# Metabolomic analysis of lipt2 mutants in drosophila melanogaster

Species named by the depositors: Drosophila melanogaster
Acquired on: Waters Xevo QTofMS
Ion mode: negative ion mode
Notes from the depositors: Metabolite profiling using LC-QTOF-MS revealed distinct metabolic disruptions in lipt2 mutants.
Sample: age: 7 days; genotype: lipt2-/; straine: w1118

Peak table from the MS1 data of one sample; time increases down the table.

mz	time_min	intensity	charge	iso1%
200.096	9.13	1.5e1	-	-
280.128	9.13	9.1e0	-	-
159.073	9.13	4.1e0	-	-
112.986	9.14	3.0e1	-	-
108.902	9.14	2.5e1	-	-
102.959	9.14	1.7e1	-	-
129.017	9.14	1.0e1	-	-
321.003	9.14	5.1e0	-	-
91.003	9.14	3.0e0	-	-
298.909	9.14	2.0e0	-	-
118.932	9.15	2.4e1	-	-
144.969	9.15	1.4e1	-	-
115.041	9.15	1.1e1	-	-
74.938	9.15	8.2e0	-	-
60.015	9.15	5.1e0	-	-
118.927	9.17	2.1e1	-	-
199.808	9.17	5.9e0	-	-
170.054	9.17	3.0e0	-	-
151.039	9.18	1.5e1	-	-
299.005	9.18	6.7e0	-	-
87.008	9.20	1.2e1	-	-
197.807	9.20	8.1e0	-	-
116.972	9.21	2.8e1	-	-
108.900	9.21	2.0e1	-	-
87.012	9.21	7.5e0	-	-
119.034	9.22	2.5e1	-	-
129.021	9.22	9.4e0	-	-
94.927	9.22	9.1e0	-	-
195.811	9.22	6.1e0	-	-
85.027	9.22	5.1e0	-	-
131.949	9.22	3.0e0	-	-
184.054	9.24	7.1e0	-	-
197.039	9.24	6.1e0	-	-
120.933	9.25	7.1e0	-	-
60.023	9.25	7.0e0	-	-
191.092	9.27	1.5e1	-	-
96.964	9.27	1.3e1	-	-
328.891	9.27	2.0e0	-	-
200.105	9.28	1.1e1	-	-
160.929	9.28	5.1e0	-	-
121.033	9.28	4.1e0	-	-
161.082	9.31	2.2e1	-	-
197.811	9.31	1.3e1	-	-
115.037	9.31	1.2e1	-	-
112.897	9.31	8.1e0	-	-
146.041	9.31	3.0e0	-	-
219.044	9.32	1.0e1	-	-
108.904	9.33	2.4e1	-	-
120.930	9.33	1.0e1	-	-
142.309	9.33	3.0e0	-	-
181.072	9.34	2.7e1	-	-
157.996	9.34	2.2e1	-	-
87.008	9.34	9.5e0	-	-
118.930	9.35	2.0e1	-	-
130.945	9.35	1.3e1	-	-
129.017	9.35	1.0e1	-	-
99.047	9.35	5.1e0	-	-
102.958	9.36	1.2e1	-	-
117.057	9.38	3.0e0	-	-
87.045	9.39	1.0e1	-	-
115.040	9.39	8.5e0	-	-
105.022	9.39	6.1e0	-	-
202.094	9.40	2.0e1	-	-
184.062	9.40	1.0e1	-	-
101.021	9.40	4.1e0	-	-
200.101	9.41	2.2e1	-	-
891.006	9.41	2.2e1	-	-
173.085	9.41	1.2e1	-	-
74.941	9.41	1.0e1	-	-
133.011	9.41	9.1e0	-	-
505.957	9.41	2.0e0	-	-
161.079	9.42	1.9e1	-	-
197.803	9.42	1.6e1	-	-
129.095	9.42	1.4e1	-	-
169.047	9.42	1.3e1	-	-
191.089	9.42	9.1e0	-	-
465.978	9.43	2.0e1	-	-
523.985	9.43	1.8e1	-	-
545.980	9.43	1.0e1	-	-
134.899	9.43	9.4e0	-	-
188.086	9.43	7.1e0	-	-
197.807	9.45	2.1e1	-	-
199.806	9.45	1.2e1	-	-
254.965	9.45	5.1e0	-	-
202.991	9.46	1.4e1	-	-
547.936	9.46	1.3e1	-	-
87.008	9.46	7.1e0	-	-
96.961	9.46	7.1e0	-	-
483.976	9.47	1.6e1	-	-
228.159	9.47	5.1e0	-	-
197.036	9.47	4.1e0	-	-
227.084	9.47	3.0e0	-	-
103.040	9.49	5.1e0	-	-
120.928	9.50	1.8e1	-	-
161.076	9.52	1.6e1	-	-
138.051	9.52	9.1e0	-	-
87.048	9.53	1.1e1	-	-
157.994	9.54	2.9e1	-	-
182.987	9.55	6.1e0	-	-
105.021	9.55	3.0e0	-	-
